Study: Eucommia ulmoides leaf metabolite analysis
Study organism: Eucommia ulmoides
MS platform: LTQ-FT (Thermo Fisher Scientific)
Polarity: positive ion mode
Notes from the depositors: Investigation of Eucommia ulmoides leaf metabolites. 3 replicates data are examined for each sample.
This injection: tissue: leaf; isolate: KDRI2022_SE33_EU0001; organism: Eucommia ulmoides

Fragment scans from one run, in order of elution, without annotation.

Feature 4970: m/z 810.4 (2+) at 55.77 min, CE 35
308.2; 44 / 439.2; 27 / 456.2; 36 / 538.4; 30 / 665.9; 144 / 666.5; 123 / 671.3; 46 / 680.1; 925 / 681.0; 88 / 722.6; 238 / 723.5; 25 / 727.7; 90 / 736.3; 970 / 737.0; 1000 / 788.1; 325 / 788.9; 38 / 793.2; 141 / 794.0; 51 / 801.7; 70 / 994.4; 83 / 995.4; 28 / 1065.5; 153 / 1066.5; 59 / 1164.5; 332 / 1165.6; 164 / 1166.6; 34 / 1221.5; 138 / 1222.6; 77

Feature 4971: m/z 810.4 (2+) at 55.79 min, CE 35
308.2; 23 / 666.1; 172 / 680.0; 560 / 722.6; 167 / 728.1; 30 / 736.5; 1000 / 788.1; 162 / 793.2; 100 / 994.4; 42 / 1065.5; 103 / 1066.6; 22 / 1164.5; 203 / 1165.5; 80 / 1221.6; 85 / 1222.7; 37

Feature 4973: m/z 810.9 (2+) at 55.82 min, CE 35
308.1; 20 / 439.3; 24 / 665.9; 99 / 666.6; 60 / 679.9; 334 / 680.5; 252 / 722.6; 126 / 727.7; 41 / 736.6; 1000 / 737.5; 69 / 788.1; 193 / 792.8; 44 / 793.6; 91 / 801.7; 44 / 994.4; 47 / 995.5; 25 / 1065.5; 73 / 1066.6; 42 / 1164.5; 164 / 1165.6; 100 / 1166.6; 25 / 1221.6; 67 / 1222.6; 39

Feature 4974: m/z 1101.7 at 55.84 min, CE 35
339.2; 46 / 357.1; 23 / 391.4; 33 / 485.3; 171 / 486.3; 78 / 504.3; 66 / 514.4; 50 / 607.4; 94 / 619.3; 22 / 647.3; 316 / 665.4; 1000 / 745.4; 43 / 834.3; 43 / 875.7; 20 / 891.4; 61 / 892.4; 75 / 970.6; 50 / 1043.6; 133 / 1073.5; 43 / 1083.6; 221

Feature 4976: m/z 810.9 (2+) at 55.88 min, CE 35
308.3; 22 / 666.1; 129 / 671.2; 20 / 680.0; 469 / 680.9; 50 / 722.4; 81 / 723.0; 83 / 727.7; 34 / 736.6; 1000 / 737.5; 86 / 788.1; 182 / 793.1; 72 / 794.0; 36 / 801.7; 34 / 994.5; 41 / 1065.5; 60 / 1066.5; 40 / 1164.5; 157 / 1165.6; 97 / 1221.6; 77 / 1222.7; 35

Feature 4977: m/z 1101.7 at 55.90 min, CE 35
339.2; 70 / 485.3; 127 / 486.2; 76 / 514.1; 29 / 598.5; 35 / 607.3; 104 / 632.5; 47 / 647.3; 249 / 665.3; 1000 / 745.5; 26 / 875.5; 29 / 891.5; 70 / 892.4; 52 / 906.4; 23 / 970.3; 41 / 988.6; 25 / 1043.4; 161 / 1073.3; 28 / 1083.6; 303

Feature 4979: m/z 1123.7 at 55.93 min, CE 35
863.4; 27 / 994.6; 74 / 1037.6; 41 / 1065.6; 1000 / 1066.7; 31 / 1095.7; 33 / 1105.7; 238

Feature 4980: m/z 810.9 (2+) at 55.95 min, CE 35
308.3; 29 / 456.2; 21 / 665.8; 87 / 666.5; 79 / 679.8; 312 / 680.5; 281 / 722.6; 158 / 728.0; 36 / 736.6; 1000 / 737.5; 87 / 788.1; 191 / 789.0; 22 / 792.8; 27 / 793.6; 67 / 801.7; 37 / 994.5; 42 / 1065.5; 70 / 1066.5; 41 / 1164.5; 169 / 1165.5; 85 / 1166.6; 25 / 1221.5; 85 / 1222.6; 42

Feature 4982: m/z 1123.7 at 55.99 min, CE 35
863.4; 27 / 994.6; 79 / 1037.6; 42 / 1065.6; 1000 / 1066.7; 40 / 1095.6; 38 / 1105.7; 245

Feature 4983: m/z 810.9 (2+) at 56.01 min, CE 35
308.2; 23 / 666.1; 141 / 680.1; 539 / 680.9; 51 / 722.7; 139 / 727.4; 24 / 728.0; 51 / 736.6; 1000 / 737.5; 78 / 787.9; 94 / 788.6; 90 / 793.2; 83 / 794.0; 33 / 994.5; 32 / 995.5; 24 / 1065.5; 75 / 1066.5; 34 / 1164.6; 185 / 1165.6; 93 / 1221.6; 69 / 1222.6; 60

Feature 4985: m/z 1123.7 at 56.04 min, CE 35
863.6; 24 / 994.6; 86 / 1037.7; 43 / 1065.6; 1000 / 1066.7; 40 / 1095.7; 36 / 1105.7; 248

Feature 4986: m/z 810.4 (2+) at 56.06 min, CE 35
308.3; 37 / 439.2; 22 / 456.2; 34 / 538.2; 35 / 666.1; 205 / 667.0; 22 / 679.9; 538 / 680.5; 357 / 722.6; 213 / 727.8; 71 / 736.4; 1000 / 737.0; 736 / 787.8; 134 / 788.5; 164 / 793.2; 131 / 794.0; 42 / 801.7; 58 / 994.5; 67 / 995.5; 35 / 1065.5; 135 / 1066.5; 56 / 1164.5; 256 / 1165.6; 148 / 1166.6; 23 / 1221.6; 118 / 1222.6; 68

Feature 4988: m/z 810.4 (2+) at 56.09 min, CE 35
308.2; 22 / 456.3; 22 / 665.9; 73 / 666.5; 83 / 671.4; 22 / 680.1; 537 / 680.9; 71 / 722.4; 94 / 723.2; 52 / 727.8; 65 / 736.6; 1000 / 737.5; 97 / 788.1; 175 / 789.0; 26 / 792.8; 32 / 793.5; 79 / 801.7; 34 / 994.4; 41 / 1065.5; 77 / 1066.6; 38 / 1164.6; 171 / 1165.5; 80 / 1166.6; 20 / 1221.5; 78 / 1222.5; 47

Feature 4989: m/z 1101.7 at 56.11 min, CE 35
339.2; 32 / 372.2; 32 / 485.3; 181 / 486.3; 75 / 504.3; 38 / 536.3; 31 / 598.4; 27 / 607.3; 77 / 632.3; 30 / 647.3; 374 / 665.3; 1000 / 745.4; 23 / 859.5; 22 / 891.6; 112 / 892.4; 44 / 970.5; 41 / 988.5; 41 / 1043.6; 179 / 1083.6; 312

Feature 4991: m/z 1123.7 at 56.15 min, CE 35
863.4; 27 / 994.6; 76 / 1037.6; 38 / 1061.7; 20 / 1065.6; 1000 / 1066.7; 41 / 1095.6; 33 / 1105.7; 226

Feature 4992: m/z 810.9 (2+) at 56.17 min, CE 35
308.2; 26 / 538.3; 20 / 666.1; 152 / 671.2; 25 / 680.0; 570 / 680.9; 57 / 722.7; 136 / 727.8; 45 / 736.6; 1000 / 737.5; 95 / 788.1; 169 / 792.8; 31 / 793.4; 58 / 794.1; 39 / 801.7; 50 / 994.5; 37 / 995.6; 21 / 1065.5; 74 / 1066.5; 47 / 1164.5; 168 / 1165.6; 101 / 1166.6; 23 / 1221.6; 70 / 1222.6; 46

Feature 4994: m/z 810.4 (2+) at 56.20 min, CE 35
308.3; 35 / 666.0; 152 / 671.7; 27 / 680.1; 483 / 681.0; 66 / 722.7; 115 / 727.9; 57 / 736.6; 1000 / 737.5; 99 / 788.2; 202 / 793.1; 71 / 793.9; 43 / 801.7; 33 / 994.6; 34 / 1065.5; 70 / 1066.5; 33 / 1164.6; 155 / 1165.5; 103 / 1166.6; 20 / 1221.6; 65 / 1222.5; 45

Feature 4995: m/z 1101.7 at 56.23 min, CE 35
339.2; 38 / 391.2; 26 / 485.3; 176 / 486.2; 47 / 504.1; 36 / 607.3; 151 / 619.4; 21 / 632.4; 30 / 647.4; 241 / 665.4; 1000 / 745.4; 37 / 875.3; 29 / 891.6; 62 / 892.5; 75 / 988.4; 40 / 1043.4; 177 / 1073.7; 24 / 1083.6; 229

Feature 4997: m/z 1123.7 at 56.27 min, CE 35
863.5; 21 / 994.6; 67 / 1037.6; 32 / 1065.6; 1000 / 1066.6; 33 / 1095.6; 31 / 1105.7; 234

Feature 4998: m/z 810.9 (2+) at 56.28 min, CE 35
308.3; 35 / 439.2; 29 / 657.8; 26 / 666.1; 228 / 667.0; 28 / 679.9; 532 / 680.5; 355 / 722.7; 255 / 723.5; 35 / 727.4; 41 / 728.0; 99 / 736.4; 1000 / 737.0; 714 / 780.2; 27 / 788.1; 333 / 789.0; 36 / 792.8; 74 / 793.7; 94 / 801.6; 45 / 994.5; 52 / 1065.5; 138 / 1066.5; 68 / 1136.6; 32 / 1164.5; 291 / 1165.6; 154 / 1221.6; 122 / 1222.6; 79 / 1358.6; 31

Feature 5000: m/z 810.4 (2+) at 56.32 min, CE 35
308.3; 23 / 666.1; 132 / 680.0; 510 / 722.6; 136 / 727.8; 51 / 736.5; 1000 / 788.1; 197 / 793.2; 98 / 994.4; 44 / 1065.5; 92 / 1066.6; 22 / 1164.5; 183 / 1165.6; 72 / 1221.6; 76 / 1222.6; 35

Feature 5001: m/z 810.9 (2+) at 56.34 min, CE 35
308.2; 22 / 666.1; 124 / 680.0; 488 / 681.0; 44 / 722.7; 135 / 727.7; 50 / 728.5; 21 / 736.6; 1000 / 737.5; 70 / 788.1; 188 / 789.0; 24 / 792.8; 21 / 793.4; 66 / 794.1; 31 / 801.7; 28 / 994.5; 39 / 1065.5; 75 / 1066.5; 39 / 1164.6; 168 / 1165.6; 99 / 1221.6; 73 / 1222.6; 44

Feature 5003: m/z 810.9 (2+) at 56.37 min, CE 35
308.2; 41 / 456.3; 31 / 538.1; 27 / 666.1; 223 / 667.0; 29 / 671.2; 29 / 679.8; 447 / 680.4; 443 / 722.7; 238 / 727.7; 68 / 728.5; 38 / 736.4; 1000 / 737.0; 727 / 780.6; 25 / 787.9; 141 / 788.6; 173 / 793.2; 97 / 793.9; 36 / 801.7; 49 / 994.5; 73 / 1065.5; 138 / 1066.5; 58 / 1164.5; 258 / 1165.6; 144 / 1166.7; 34 / 1221.6; 117 / 1222.5; 51 / 1223.7; 26

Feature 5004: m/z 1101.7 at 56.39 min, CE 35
339.2; 51 / 372.3; 34 / 391.3; 26 / 485.3; 146 / 486.2; 60 / 504.3; 31 / 536.3; 26 / 598.4; 27 / 607.3; 79 / 632.7; 22 / 647.4; 298 / 665.3; 1000 / 833.5; 20 / 834.5; 39 / 891.5; 53 / 892.5; 31 / 970.6; 37 / 988.5; 21 / 1043.5; 248 / 1083.6; 290

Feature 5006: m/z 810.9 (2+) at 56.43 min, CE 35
308.2; 22 / 666.0; 91 / 666.6; 64 / 679.8; 295 / 680.5; 255 / 722.6; 113 / 727.6; 34 / 736.6; 1000 / 737.5; 74 / 787.9; 74 / 788.5; 99 / 793.2; 81 / 794.0; 42 / 801.8; 37 / 994.5; 57 / 1065.5; 79 / 1066.6; 39 / 1164.5; 165 / 1165.6; 108 / 1166.6; 26 / 1221.6; 90 / 1222.6; 40

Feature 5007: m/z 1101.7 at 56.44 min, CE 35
309.5; 20 / 339.2; 68 / 391.3; 26 / 485.2; 134 / 486.2; 95 / 504.1; 45 / 514.3; 48 / 536.4; 27 / 607.4; 89 / 632.6; 50 / 647.4; 253 / 665.4; 1000 / 712.5; 26 / 834.4; 27 / 891.4; 68 / 892.4; 71 / 970.5; 26 / 988.6; 32 / 1043.4; 157 / 1073.6; 20 / 1083.6; 244

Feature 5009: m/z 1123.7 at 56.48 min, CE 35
863.4; 25 / 994.7; 70 / 1037.6; 40 / 1061.7; 21 / 1065.6; 1000 / 1066.6; 36 / 1095.7; 35 / 1105.7; 231

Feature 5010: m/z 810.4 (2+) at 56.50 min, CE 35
308.3; 25 / 439.1; 24 / 456.2; 23 / 666.1; 141 / 679.8; 298 / 680.4; 268 / 722.7; 159 / 727.7; 55 / 728.4; 21 / 736.6; 1000 / 737.4; 116 / 788.1; 180 / 793.1; 61 / 794.0; 44 / 801.5; 41 / 994.4; 35 / 1065.4; 73 / 1066.5; 35 / 1164.5; 195 / 1165.6; 96 / 1221.6; 81 / 1222.6; 37

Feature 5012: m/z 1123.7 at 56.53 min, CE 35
863.5; 23 / 898.5; 20 / 994.7; 80 / 1037.6; 33 / 1065.6; 1000 / 1066.6; 47 / 1095.6; 37 / 1105.6; 254

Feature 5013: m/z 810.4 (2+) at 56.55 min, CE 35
308.3; 29 / 538.3; 20 / 666.1; 130 / 680.0; 491 / 681.0; 65 / 722.4; 83 / 723.0; 78 / 727.9; 53 / 736.6; 1000 / 737.4; 74 / 787.9; 111 / 788.6; 101 / 793.2; 73 / 794.1; 29 / 801.6; 31 / 994.4; 42 / 995.5; 26 / 1065.5; 86 / 1066.5; 38 / 1164.5; 176 / 1165.6; 101 / 1221.6; 75 / 1222.6; 50

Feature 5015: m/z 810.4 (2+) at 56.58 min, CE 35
308.2; 23 / 538.3; 25 / 666.1; 175 / 680.0; 516 / 722.6; 150 / 727.6; 55 / 736.5; 1000 / 788.1; 157 / 793.1; 79 / 994.6; 42 / 1065.5; 86 / 1066.6; 29 / 1164.5; 199 / 1165.6; 85 / 1221.6; 82 / 1222.6; 42

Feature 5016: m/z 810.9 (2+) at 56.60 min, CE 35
308.2; 30 / 666.1; 152 / 679.9; 421 / 680.6; 229 / 722.6; 138 / 723.5; 22 / 727.3; 22 / 728.0; 24 / 736.5; 1000 / 737.4; 123 / 787.8; 96 / 788.6; 81 / 793.2; 90 / 793.9; 34 / 801.8; 33 / 994.5; 42 / 1065.5; 78 / 1066.5; 42 / 1164.5; 185 / 1165.6; 105 / 1166.6; 27 / 1221.6; 79 / 1222.7; 35

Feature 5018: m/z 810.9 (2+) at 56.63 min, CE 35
308.2; 25 / 665.8; 75 / 666.5; 83 / 679.8; 326 / 680.5; 203 / 722.7; 123 / 728.1; 41 / 736.6; 1000 / 737.5; 80 / 788.1; 158 / 789.0; 34 / 793.2; 78 / 794.1; 35 / 801.7; 36 / 994.5; 35 / 1065.5; 84 / 1066.5; 39 / 1164.5; 166 / 1165.6; 88 / 1221.5; 64 / 1222.7; 33

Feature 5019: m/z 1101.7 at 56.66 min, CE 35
339.2; 74 / 391.3; 23 / 485.4; 162 / 486.2; 65 / 504.4; 37 / 514.4; 33 / 598.3; 23 / 607.3; 117 / 617.6; 23 / 632.4; 27 / 637.4; 28 / 647.3; 278 / 665.3; 1000 / 817.3; 20 / 834.4; 25 / 875.6; 39 / 891.2; 47 / 892.3; 95 / 970.3; 45 / 988.4; 46 / 1043.4; 198 / 1073.7; 30 / 1083.7; 270

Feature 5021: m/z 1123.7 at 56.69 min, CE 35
863.5; 27 / 994.6; 70 / 1037.6; 38 / 1065.6; 1000 / 1066.6; 44 / 1095.7; 37 / 1105.7; 248

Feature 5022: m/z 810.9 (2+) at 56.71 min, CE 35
308.2; 25 / 666.1; 143 / 679.8; 290 / 680.5; 256 / 722.4; 67 / 723.1; 70 / 727.7; 52 / 736.6; 1000 / 737.5; 83 / 787.9; 93 / 788.6; 109 / 793.2; 80 / 794.0; 36 / 801.8; 28 / 994.5; 40 / 1065.5; 81 / 1066.5; 35 / 1164.6; 182 / 1165.6; 87 / 1221.6; 70 / 1222.7; 35

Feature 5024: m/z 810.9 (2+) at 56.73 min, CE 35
308.2; 37 / 439.3; 29 / 456.1; 31 / 538.2; 31 / 666.1; 195 / 680.1; 856 / 681.0; 77 / 722.6; 225 / 723.4; 38 / 727.6; 87 / 728.6; 35 / 736.4; 1000 / 737.0; 749 / 787.9; 141 / 788.6; 154 / 793.2; 100 / 794.1; 60 / 801.7; 40 / 994.4; 53 / 995.5; 44 / 1065.5; 115 / 1066.5; 83 / 1136.5; 31 / 1164.5; 301 / 1165.5; 158 / 1166.5; 46 / 1221.5; 108 / 1222.6; 94

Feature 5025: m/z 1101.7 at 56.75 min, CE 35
339.2; 35 / 391.2; 28 / 485.3; 107 / 486.2; 55 / 504.0; 28 / 514.1; 24 / 536.0; 29 / 598.4; 21 / 607.3; 67 / 647.3; 304 / 665.3; 1000 / 712.5; 23 / 745.4; 26 / 834.6; 29 / 891.4; 64 / 892.3; 44 / 970.5; 30 / 1043.4; 232 / 1073.6; 36 / 1083.6; 212

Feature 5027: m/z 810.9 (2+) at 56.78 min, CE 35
308.3; 22 / 538.3; 25 / 666.1; 155 / 680.0; 610 / 681.0; 54 / 722.4; 88 / 723.0; 80 / 728.0; 63 / 736.6; 1000 / 737.4; 140 / 788.1; 205 / 789.0; 36 / 793.2; 86 / 794.0; 59 / 802.0; 22 / 994.5; 33 / 1065.4; 80 / 1066.5; 33 / 1067.7; 21 / 1164.5; 194 / 1165.6; 105 / 1166.6; 22 / 1221.6; 95 / 1222.6; 57

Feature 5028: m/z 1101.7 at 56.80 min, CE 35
339.3; 39 / 391.2; 32 / 485.3; 172 / 486.3; 51 / 504.4; 50 / 536.1; 35 / 598.1; 25 / 607.3; 125 / 619.4; 38 / 632.3; 41 / 637.2; 25 / 647.3; 339 / 665.3; 1000 / 745.3; 46 / 857.3; 23 / 859.5; 25 / 891.5; 70 / 892.4; 45 / 970.5; 72 / 988.7; 30 / 1043.4; 141 / 1044.0; 25 / 1083.5; 232

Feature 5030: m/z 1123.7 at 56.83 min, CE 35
863.5; 26 / 994.6; 80 / 1037.7; 45 / 1065.6; 1000 / 1066.6; 38 / 1095.7; 35 / 1105.7; 238

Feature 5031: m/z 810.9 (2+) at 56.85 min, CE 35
308.3; 39 / 439.3; 26 / 456.3; 41 / 609.3; 26 / 666.1; 240 / 667.0; 28 / 671.3; 26 / 680.1; 780 / 681.1; 90 / 722.5; 159 / 723.1; 100 / 727.7; 80 / 736.4; 1000 / 737.0; 793 / 788.2; 304 / 789.1; 34 / 792.8; 36 / 793.6; 160 / 801.8; 69 / 994.4; 72 / 995.5; 27 / 1065.5; 136 / 1066.5; 66 / 1164.5; 267 / 1165.6; 145 / 1166.7; 36 / 1221.5; 129 / 1222.6; 74

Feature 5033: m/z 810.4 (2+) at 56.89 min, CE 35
308.2; 31 / 439.2; 20 / 665.9; 105 / 666.5; 62 / 679.8; 334 / 680.5; 223 / 722.6; 138 / 727.6; 41 / 736.6; 1000 / 737.5; 89 / 788.1; 174 / 789.0; 20 / 792.8; 28 / 793.5; 81 / 801.6; 44 / 994.4; 41 / 1065.5; 70 / 1066.5; 32 / 1164.5; 157 / 1165.6; 93 / 1221.6; 72 / 1222.6; 38

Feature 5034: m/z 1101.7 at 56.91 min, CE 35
339.3; 88 / 372.2; 23 / 391.2; 31 / 485.3; 236 / 486.3; 111 / 504.2; 60 / 514.4; 32 / 598.5; 21 / 607.4; 87 / 632.3; 45 / 647.3; 314 / 665.3; 1000 / 745.4; 26 / 834.5; 25 / 859.5; 38 / 891.5; 64 / 892.4; 37 / 970.6; 71 / 988.4; 49 / 1043.3; 156 / 1083.7; 211

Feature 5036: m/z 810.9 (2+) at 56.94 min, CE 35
308.3; 41 / 456.3; 31 / 538.2; 35 / 666.1; 203 / 666.9; 29 / 679.8; 483 / 680.5; 466 / 722.6; 228 / 723.5; 30 / 727.7; 68 / 728.4; 29 / 736.4; 1000 / 737.0; 720 / 787.9; 203 / 788.6; 132 / 793.2; 114 / 794.0; 51 / 801.6; 59 / 994.5; 51 / 995.6; 33 / 1065.5; 135 / 1066.5; 57 / 1136.5; 27 / 1164.5; 295 / 1165.6; 133 / 1166.5; 33 / 1221.5; 112 / 1222.5; 65

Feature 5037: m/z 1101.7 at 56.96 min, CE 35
339.2; 83 / 357.3; 34 / 372.1; 34 / 391.4; 25 / 485.4; 143 / 486.3; 110 / 504.3; 64 / 514.2; 31 / 579.5; 22 / 598.2; 46 / 607.2; 118 / 632.3; 30 / 647.3; 287 / 665.3; 1000 / 712.4; 28 / 745.4; 20 / 834.3; 30 / 891.4; 84 / 892.4; 53 / 970.6; 76 / 988.4; 24 / 1043.5; 178 / 1073.3; 26 / 1083.0; 22 / 1083.6; 340

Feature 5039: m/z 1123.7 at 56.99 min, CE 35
863.4; 27 / 994.7; 71 / 1037.6; 42 / 1065.6; 1000 / 1066.7; 34 / 1095.6; 35 / 1105.6; 255

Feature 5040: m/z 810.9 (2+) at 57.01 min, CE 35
308.3; 22 / 456.2; 23 / 665.8; 64 / 666.5; 74 / 680.0; 534 / 681.0; 47 / 722.7; 150 / 727.7; 47 / 728.4; 22 / 736.6; 1000 / 737.4; 72 / 788.1; 195 / 789.0; 27 / 792.8; 36 / 793.4; 62 / 794.1; 21 / 801.7; 38 / 994.4; 35 / 1065.5; 83 / 1066.5; 42 / 1164.5; 171 / 1165.5; 98 / 1166.5; 23 / 1221.5; 67 / 1222.6; 50
